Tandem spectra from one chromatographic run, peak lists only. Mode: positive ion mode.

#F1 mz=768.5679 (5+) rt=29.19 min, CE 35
749.732 35
752.963 76
754.444 32
758.229 100
864.863 66
898.008 48
902.738 90
912.403 46
926.849 39
931.166 44

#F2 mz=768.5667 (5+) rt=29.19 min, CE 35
758.304 73
860.260 51
864.626 77
912.376 57
916.844 72
926.727 100
931.083 69
1881.116 74
1941.326 77
1970.550 65

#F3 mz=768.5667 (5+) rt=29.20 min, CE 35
752.890 46
758.183 40
865.040 60
898.203 48
926.638 36
931.210 44
1915.755 100
1956.772 60
1960.043 36
1979.686 37

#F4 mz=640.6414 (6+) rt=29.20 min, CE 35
685.045 13
688.567 100
692.107 68
708.471 14
1935.245 52
1972.398 65
1985.770 14
1987.826 16
1989.644 17
1998.408 41

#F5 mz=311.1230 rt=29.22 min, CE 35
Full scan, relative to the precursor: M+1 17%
136.006 5
165.023 18
182.066 100
248.062 3
265.088 1
269.929 2
293.066 4
294.149 10

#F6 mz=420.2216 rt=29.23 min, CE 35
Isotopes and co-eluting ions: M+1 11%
163.097 5
165.074 4
222.988 44
241.082 100
291.189 3
368.889 3
399.299 3
402.280 7
402.960 13
410.788 3

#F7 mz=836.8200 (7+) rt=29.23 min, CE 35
813.853 43
818.429 100
986.501 52
1058.816 59
1059.417 62
1978.382 92
1980.119 92
1982.204 70
1984.458 74
1989.213 46

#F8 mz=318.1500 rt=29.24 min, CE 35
155.865 5
179.939 61
187.093 13
204.997 98
229.171 34
246.999 89
265.102 100
289.983 10
300.009 14
300.875 22

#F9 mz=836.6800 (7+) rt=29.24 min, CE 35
910.191 23
1058.843 43
1874.201 38
1925.807 33
1943.919 27
1950.229 100
1965.950 67
1973.964 37
1975.205 46
1993.538 34

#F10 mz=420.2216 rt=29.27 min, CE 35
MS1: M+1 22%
205.237 7
223.111 52
240.993 100
341.660 5
375.411 6
378.392 8
400.911 5
402.062 17
402.711 13
412.213 9

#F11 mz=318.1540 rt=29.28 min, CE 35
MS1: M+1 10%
179.968 69
187.045 46
205.003 64
229.009 44
247.004 72
265.104 100
276.886 8
281.957 9
300.973 44
308.825 7

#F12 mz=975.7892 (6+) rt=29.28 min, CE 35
903.859 11
1887.744 13
1897.304 100
1919.132 17
1928.903 9
1953.395 15
1958.752 22
1966.612 22
1992.401 16
1995.191 79

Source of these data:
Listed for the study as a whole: food metagenome, blank sample
Instrument: LTQ-FT (Thermo Fisher Scientific)
Run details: organism: food metagenome; food: Tofu
Data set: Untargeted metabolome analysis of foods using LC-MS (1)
